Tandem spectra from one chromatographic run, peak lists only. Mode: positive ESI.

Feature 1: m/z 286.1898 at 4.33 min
mz,intensity
198.093,59
186.085,28
185.082,26
184.077,58
183.070,17
176.073,12
175.064,23
174.057,11
172.078,30
162.056,32
159.070,100
158.062,22
146.060,12
130.068,10

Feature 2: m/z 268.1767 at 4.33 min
mz,intensity
198.092,5
186.091,10
185.084,36
184.077,100
172.077,14
168.083,8
159.070,22

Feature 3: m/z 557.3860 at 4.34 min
mz,intensity
503.359,8
474.220,4
342.923,5
331.175,5
298.225,5
289.205,13
288.198,42
287.186,19
286.184,46
274.173,5
273.211,11
272.202,94
271.190,11
270.185,100

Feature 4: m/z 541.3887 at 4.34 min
mz,intensity
394.201,4
289.191,4
286.175,7
274.200,5
273.204,14
272.200,100
271.184,21
270.189,85
186.089,7
185.089,7
184.074,6

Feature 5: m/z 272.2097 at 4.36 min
mz,intensity
270.188,99
198.093,10
186.090,18
185.084,35
184.077,74
175.064,5
173.082,10
172.077,50
168.083,7
160.073,12
159.070,100

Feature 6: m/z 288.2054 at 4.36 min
mz,intensity
286.182,78
199.097,11
198.093,50
188.072,10
186.090,28
185.082,15
184.077,34
183.069,19
175.064,18
172.077,45
162.057,29
160.074,14
159.069,100
158.062,21

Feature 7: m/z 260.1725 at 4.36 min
mz,intensity
258.152,22
201.083,4
189.078,9
188.072,19
187.059,4
186.056,48
176.070,9
175.063,100
172.069,6
148.079,7
147.069,26
146.063,16

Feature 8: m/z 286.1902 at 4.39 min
mz,intensity
226.125,11
212.107,14
199.097,14
198.093,90
186.085,23
185.082,18
184.077,81
183.070,24
175.064,26
172.077,45
162.057,25
160.075,12
159.070,100
158.062,28

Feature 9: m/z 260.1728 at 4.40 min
mz,intensity
258.147,28
233.173,7
200.072,6
189.076,11
188.072,34
187.055,9
186.058,48
176.070,33
175.064,100
162.066,5
159.072,8
147.071,41
146.062,22
130.071,5

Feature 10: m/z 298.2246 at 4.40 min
mz,intensity
296.201,23
230.998,7
211.092,9
198.096,10
197.077,9
196.079,8
186.060,16
184.072,10
175.058,11
173.080,18
172.077,70
168.087,8
160.075,21
159.069,100

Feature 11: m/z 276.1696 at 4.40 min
mz,intensity
274.184,100
273.208,8
188.070,10
176.071,7
175.065,32
147.068,6
146.060,6

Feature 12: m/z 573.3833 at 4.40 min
mz,intensity
289.202,10
288.197,59
287.185,17
286.181,100

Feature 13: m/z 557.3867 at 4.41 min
mz,intensity
434.941,7
411.769,6
288.197,96
287.187,25
286.183,97
284.152,6
273.211,9
272.202,84
271.188,21
270.185,100
212.103,6
174.056,5
162.060,5
159.064,6

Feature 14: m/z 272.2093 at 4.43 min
mz,intensity
270.187,100
198.092,5
186.090,19
185.084,42
184.077,86
175.063,13
173.083,7
172.077,47
168.081,10
160.074,8
159.069,76

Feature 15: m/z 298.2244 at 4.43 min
mz,intensity
296.200,42
214.121,9
198.092,25
197.085,10
186.089,22
184.076,40
177.046,12
176.072,13
173.082,24
172.078,98
160.075,27
159.069,100
158.053,9
145.055,18

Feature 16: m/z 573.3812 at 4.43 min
mz,intensity
289.200,8
288.197,46
287.186,15
286.183,100
284.198,6

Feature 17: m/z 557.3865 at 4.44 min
mz,intensity
289.202,8
288.197,36
287.185,15
286.181,100
284.180,5
273.205,13
272.202,56
271.188,18
270.186,89
185.082,6
184.068,4
159.075,6
145.054,5

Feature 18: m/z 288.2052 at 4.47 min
mz,intensity
286.182,58
199.095,9
198.093,28
188.073,14
186.088,40
184.075,24
176.072,10
175.063,49
172.076,38
162.057,27
160.073,16
159.069,100
158.062,14
146.062,14

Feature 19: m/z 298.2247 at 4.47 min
mz,intensity
296.199,29
228.142,7
198.094,15
196.077,15
184.073,11
183.076,16
180.086,6
175.064,6
173.081,42
172.074,100
159.070,88
158.063,12
146.061,7
130.069,8

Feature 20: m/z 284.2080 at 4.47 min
mz,intensity
199.096,19
198.094,75
186.061,44
185.083,22
184.077,65
183.068,21
176.070,17
175.063,43
174.058,17
172.080,46
160.074,31
159.069,100
158.063,29
146.061,17

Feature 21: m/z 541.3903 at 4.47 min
mz,intensity
273.207,10
272.202,73
271.189,16
270.186,100

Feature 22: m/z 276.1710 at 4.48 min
mz,intensity
274.192,100
273.206,95
188.074,12
175.064,39
174.084,6
173.079,16
172.077,7
161.075,10
160.072,26
159.071,11
147.071,9
146.060,10

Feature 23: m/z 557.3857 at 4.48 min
mz,intensity
289.201,15
288.197,53
287.179,5
286.184,15
285.203,7
284.199,13
273.206,11
272.204,100
271.193,15
270.187,81

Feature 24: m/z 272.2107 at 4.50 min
mz,intensity
270.187,42
186.090,8
185.084,16
184.078,32
173.081,11
172.078,54
160.073,11
159.071,100

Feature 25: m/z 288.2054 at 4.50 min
mz,intensity
286.183,24
270.185,9
214.124,5
188.072,15
186.088,28
176.071,11
175.064,53
172.077,25
162.056,27
160.073,16
159.070,100
158.063,14
147.069,8
146.062,7

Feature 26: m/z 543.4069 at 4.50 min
mz,intensity
273.206,17
272.202,100
271.188,6
270.186,18

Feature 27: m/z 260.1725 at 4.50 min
mz,intensity
258.147,5
202.087,5
189.077,6
188.073,14
187.055,5
186.056,27
185.081,5
176.070,13
175.063,100
147.070,34
146.062,10
133.060,6
120.051,5
81.070,5

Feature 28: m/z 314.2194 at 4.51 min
mz,intensity
312.198,29
296.204,22
258.222,20
199.097,25
198.094,67
196.075,36
185.085,35
184.078,42
175.063,33
172.079,55
162.055,61
160.072,26
159.067,100
158.062,20

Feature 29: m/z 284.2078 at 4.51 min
mz,intensity
240.144,10
202.085,19
198.093,42
188.071,18
186.058,100
185.084,14
184.077,29
175.064,76
174.055,22
172.077,46
162.055,14
159.067,74
146.063,23
145.054,10

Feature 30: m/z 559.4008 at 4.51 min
mz,intensity
289.200,6
288.198,76
273.208,15
272.201,100
271.190,7
270.187,19
162.044,5

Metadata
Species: Pseudomonas aeruginosa
MS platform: microTOF LC
Extract: ethyl acetate/methanol
Strain: PA14
Genotype: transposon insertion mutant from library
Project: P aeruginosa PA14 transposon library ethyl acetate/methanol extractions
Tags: proteomics
